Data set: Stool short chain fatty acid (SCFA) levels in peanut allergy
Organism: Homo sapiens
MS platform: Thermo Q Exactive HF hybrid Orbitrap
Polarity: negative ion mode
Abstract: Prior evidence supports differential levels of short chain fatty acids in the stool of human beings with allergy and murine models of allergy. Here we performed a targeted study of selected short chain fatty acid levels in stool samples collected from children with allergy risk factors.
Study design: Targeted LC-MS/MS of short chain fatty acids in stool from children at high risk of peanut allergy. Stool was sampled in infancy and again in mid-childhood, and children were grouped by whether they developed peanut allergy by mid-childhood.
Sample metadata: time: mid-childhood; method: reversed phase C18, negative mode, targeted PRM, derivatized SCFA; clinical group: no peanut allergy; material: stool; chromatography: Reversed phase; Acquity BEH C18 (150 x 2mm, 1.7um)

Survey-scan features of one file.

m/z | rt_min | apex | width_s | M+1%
183.1015 | 7.61 | 5.9e3 | 5 | -
198.9217 | 7.61 | 6.1e3 | 13 | -
187.0601 | 7.62 | 7.5e3 | 48 | -
355.1215 | 7.63 | 6.9e3 | 10 | -
319.8885 | 7.63 | 6.8e3 | 31 | -
255.0655 | 7.63 | 6.1e3 | 2 | -
328.1300 | 7.64 | 7.3e3 | 11 | -
240.0441 | 7.64 | 7.1e3 | 3 | -
168.9477 | 7.64 | 7.4e3 | 25 | -
387.8754 | 7.65 | 5.8e3 | 2 | -
160.9141 | 7.65 | 1.3e4 | 3 | -
430.9275 | 7.65 | 7.2e3 | 20 | -
179.0338 | 7.66 | 7.5e3 | 35 | -
283.1181 | 7.67 | 7.2e3 | 10 | -
209.0116 | 7.67 | 6.7e3 | 24 | -
180.0403 | 7.67 | 6.7e3 | 10 | -
193.0495 | 7.67 | 6.6e3 | 5 | -
236.0954 | 7.67 | 6.0e3 | 4 | -
289.0924 | 7.68 | 1.6e4 | 16 | -
228.9933 | 7.68 | 1.4e4 | 61 | -
160.9140 | 7.68 | 1.3e4 | 2 | -
261.8917 | 7.68 | 9.6e3 | 56 | -
227.0529 | 7.68 | 5.9e3 | 13 | -
411.8540 | 7.69 | 6.4e3 | 7 | -
386.8616 | 7.70 | 6.7e3 | 14 | -
259.0131 | 7.70 | 6.1e3 | 10 | -
364.1873 | 7.70 | 1.0e4 | 3 | -
350.9231 | 7.70 | 7.0e3 | 20 | -
186.9381 | 7.70 | 6.6e3 | 25 | -
163.9401 | 7.70 | 5.8e3 | 2 | -
367.9057 | 7.71 | 6.4e3 | 4 | -
327.1443 | 7.71 | 5.9e3 | 5 | -
227.1281 | 7.72 | 6.4e3 | 9 | -
164.0453 | 7.72 | 6.4e3 | 9 | -
222.0512 | 7.72 | 7.9e3 | 4 | -
182.9874 | 7.73 | 1.8e4 | 47 | -
390.8738 | 7.73 | 8.4e3 | 39 | -
239.9343 | 7.73 | 7.9e3 | 61 | -
280.9376 | 7.73 | 6.4e3 | 2 | -
165.8931 | 7.73 | 1.3e4 | 50 | -
311.1495 | 7.73 | 1.3e4 | 5 | -
187.0132 | 7.73 | 6.7e3 | 9 | -
175.0599 | 7.73 | 6.7e3 | 25 | -
180.0403 | 7.73 | 6.4e3 | 6 | -
190.8873 | 7.73 | 6.3e3 | 24 | -
245.8924 | 7.73 | 6.2e3 | 10 | -
343.8930 | 7.73 | 6.1e3 | 12 | -
204.9657 | 7.73 | 6.0e3 | 4 | -
297.0796 | 7.74 | 2.1e4 | 14 | -
287.0439 | 7.74 | 1.7e4 | 2 | -
160.9141 | 7.74 | 1.5e4 | 7 | -
171.1015 | 7.74 | 1.3e4 | 31 | -
213.1123 | 7.74 | 9.1e3 | 33 | -
176.8829 | 7.74 | 7.5e3 | 12 | -
265.9100 | 7.74 | 6.9e3 | 17 | -
352.9114 | 7.74 | 6.3e3 | 19 | -
173.0444 | 7.74 | 6.2e3 | 9 | -
225.9148 | 7.74 | 5.9e3 | 8 | -
241.0382 | 7.74 | 1.4e4 | 2 | -
315.1806 | 7.74 | 8.6e3 | 3 | -
169.8325 | 7.74 | 7.6e3 | 21 | -
274.9597 | 7.74 | 7.5e3 | 24 | -
223.0275 | 7.75 | 9.6e3 | 3 | -
361.1864 | 7.75 | 6.7e3 | 2 | -
256.0489 | 7.75 | 6.6e3 | 3 | -
283.0679 | 7.75 | 1.0e4 | 4 | -
283.1182 | 7.77 | 6.8e3 | 8 | -
289.8896 | 7.77 | 6.4e3 | 4 | -
217.1073 | 7.78 | 6.1e3 | 5 | -
318.9515 | 7.78 | 5.7e3 | 7 | -
388.8905 | 7.78 | 1.0e4 | 29 | -
189.1121 | 7.78 | 6.6e3 | 20 | -
236.9356 | 7.78 | 6.0e3 | 5 | -
189.9200 | 7.78 | 5.9e3 | 17 | -
215.0089 | 7.79 | 2.2e4 | 5 | -
174.9133 | 7.79 | 1.7e4 | 25 | -
219.8617 | 7.79 | 7.8e3 | 45 | -
327.9733 | 7.79 | 7.4e3 | 32 | -
181.9308 | 7.79 | 6.9e3 | 29 | -
369.1371 | 7.79 | 5.9e3 | 6 | -
207.9751 | 7.79 | 5.8e3 | 10 | -
257.1389 | 7.80 | 1.6e4 | 26 | -
156.0653 | 7.80 | 7.4e3 | 35 | -
204.9657 | 7.80 | 6.7e3 | 6 | -
424.9109 | 7.80 | 6.6e3 | 19 | -
433.8359 | 7.80 | 6.0e3 | 4 | -
296.8896 | 7.80 | 2.5e4 | 308 | -
297.1337 | 7.80 | 7.2e3 | 12 | -
236.1033 | 7.80 | 6.4e3 | 5 | -
244.9389 | 7.80 | 5.8e3 | 6 | -
196.9209 | 7.80 | 6.8e3 | 8 | -
312.8845 | 7.80 | 6.7e3 | 9 | -
398.8859 | 7.81 | 6.6e3 | 22 | -
355.1216 | 7.81 | 6.1e3 | 10 | -
181.0158 | 7.81 | 6.1e3 | 5 | -
299.1488 | 7.81 | 9.3e3 | 47 | -
239.0530 | 7.81 | 7.0e3 | 13 | -
437.8477 | 7.81 | 6.9e3 | 23 | -
337.8884 | 7.81 | 6.2e3 | 20 | -
345.8635 | 7.81 | 5.8e3 | 3 | -
365.8883 | 7.82 | 9.8e3 | 27 | -
241.1075 | 7.82 | 7.8e3 | 41 | -
387.8756 | 7.82 | 5.9e3 | 10 | -
210.9490 | 7.82 | 7.5e3 | 5 | -
263.8888 | 7.82 | 6.9e3 | 19 | -
209.0785 | 7.83 | 6.6e3 | 7 | -
329.1058 | 7.83 | 2.3e4 | 8 | -
351.0879 | 7.83 | 6.5e3 | 2 | -
339.1630 | 7.83 | 6.3e3 | 9 | -
369.8603 | 7.83 | 5.7e3 | 8 | -
227.0529 | 7.84 | 5.9e3 | 8 | -
183.9134 | 7.84 | 6.6e3 | 17 | -
161.0443 | 7.84 | 6.1e3 | 3 | -
400.9087 | 7.85 | 8.8e3 | 28 | -
225.9149 | 7.85 | 5.8e3 | 5 | -
318.8743 | 7.85 | 9.3e3 | 13 | -
219.9492 | 7.85 | 8.2e3 | 57 | -
245.1598 | 7.85 | 6.8e3 | 9 | -
247.8895 | 7.85 | 6.2e3 | 12 | -
339.1264 | 7.86 | 1.3e4 | 9 | -
198.9216 | 7.86 | 6.6e3 | 9 | -
328.1300 | 7.86 | 1.2e4 | 10 | -
168.8350 | 7.86 | 5.8e3 | 2 | -
254.9050 | 7.87 | 7.8e3 | 38 | -
308.1439 | 7.87 | 1.2e4 | 3 | -
348.0807 | 7.87 | 5.8e3 | 3 | -
229.1438 | 7.88 | 1.4e4 | 22 | -
395.1138 | 7.88 | 1.1e4 | 9 | -
291.0822 | 7.88 | 1.0e4 | 11 | -
425.1248 | 7.88 | 7.7e3 | 12 | -
181.0153 | 7.88 | 9.3e3 | 12 | -
185.9150 | 7.88 | 7.8e3 | 60 | -
305.1249 | 7.88 | 6.8e3 | 3 | -
248.0670 | 7.88 | 6.4e3 | 2 | -
298.1290 | 7.89 | 1.4e4 | 12 | -
377.8664 | 7.89 | 6.8e3 | 15 | -
411.8541 | 7.89 | 6.1e3 | 6 | -
182.8955 | 7.89 | 6.1e3 | 12 | -
316.0699 | 7.89 | 2.3e4 | 3 | -
341.1057 | 7.89 | 1.5e4 | 14 | -
432.8644 | 7.89 | 7.6e3 | 29 | -
318.0669 | 7.89 | 7.0e3 | 3 | -
403.8778 | 7.89 | 6.9e3 | 11 | -
255.1232 | 7.89 | 6.7e3 | 15 | -
286.8610 | 7.89 | 6.1e3 | 3 | -
273.0625 | 7.90 | 2.1e4 | 3 | -
160.9142 | 7.90 | 1.3e4 | 15 | -
358.1770 | 7.90 | 7.9e3 | 12 | -
345.8636 | 7.90 | 7.3e3 | 5 | -
274.9598 | 7.90 | 6.4e3 | 9 | -
170.8697 | 7.91 | 6.2e3 | 14 | -
244.9389 | 7.91 | 5.8e3 | 2 | -
289.8897 | 7.91 | 6.0e3 | 9 | -
164.0453 | 7.91 | 5.8e3 | 8 | -
211.0907 | 7.91 | 8.4e3 | 2 | -
345.1541 | 7.92 | 8.8e3 | 12 | -
209.9181 | 7.92 | 7.9e3 | 64 | -
285.1338 | 7.92 | 7.0e3 | 1 | -
325.8615 | 7.93 | 9.3e3 | 63 | -
313.8800 | 7.93 | 6.6e3 | 8 | -
321.0657 | 7.93 | 2.1e4 | 3 | -
163.9401 | 7.93 | 6.7e3 | 7 | -
266.9940 | 7.94 | 5.7e3 | 7 | -
325.1109 | 7.94 | 1.6e4 | 16 | -
223.0909 | 7.94 | 1.2e4 | 3 | -
193.0496 | 7.94 | 5.8e3 | 12 | -
322.0594 | 7.95 | 2.7e4 | 3 | -
206.0062 | 7.95 | 1.4e4 | 3 | -
324.0565 | 7.95 | 8.3e3 | 2 | -
308.8896 | 7.95 | 8.0e3 | 3 | -
325.1652 | 7.95 | 1.2e4 | 7 | -
184.0240 | 7.95 | 1.2e4 | 4 | -
242.8746 | 7.95 | 8.0e3 | 5 | -
166.9421 | 7.95 | 5.9e3 | 3 | -
354.0702 | 7.96 | 2.6e4 | 3 | -
239.0919 | 7.96 | 2.1e4 | 3 | -
266.9473 | 7.96 | 1.1e4 | 4 | -
261.0739 | 7.96 | 1.0e4 | 3 | -
363.8689 | 7.96 | 9.7e3 | 5 | -
201.0143 | 7.96 | 9.1e3 | 3 | -
333.0917 | 7.96 | 9.0e3 | 3 | -
366.9300 | 7.96 | 6.9e3 | 23 | -
207.9178 | 7.96 | 6.1e3 | 9 | -
313.1646 | 7.96 | 5.8e3 | 11 | -
220.0719 | 7.97 | 1.6e4 | 3 | -
356.1615 | 7.97 | 6.8e3 | 3 | -
357.1009 | 7.97 | 6.7e3 | 5 | -
169.8325 | 7.97 | 5.8e3 | 3 | -
430.9276 | 7.98 | 7.4e3 | 11 | -
426.8476 | 7.98 | 6.7e3 | 5 | -
244.9389 | 7.98 | 5.8e3 | 2 | -
299.0953 | 7.98 | 2.5e4 | 9 | -
152.9242 | 7.98 | 5.9e3 | 2 | -
193.0496 | 7.98 | 5.8e3 | 2 | -
237.9553 | 7.99 | 7.0e3 | 4 | -
341.1785 | 7.99 | 6.9e3 | 25 | -
239.0530 | 7.99 | 5.9e3 | 4 | -
177.9045 | 7.99 | 7.5e3 | 30 | -
263.8889 | 7.99 | 6.2e3 | 3 | -
185.0808 | 8.00 | 2.2e4 | 12 | -
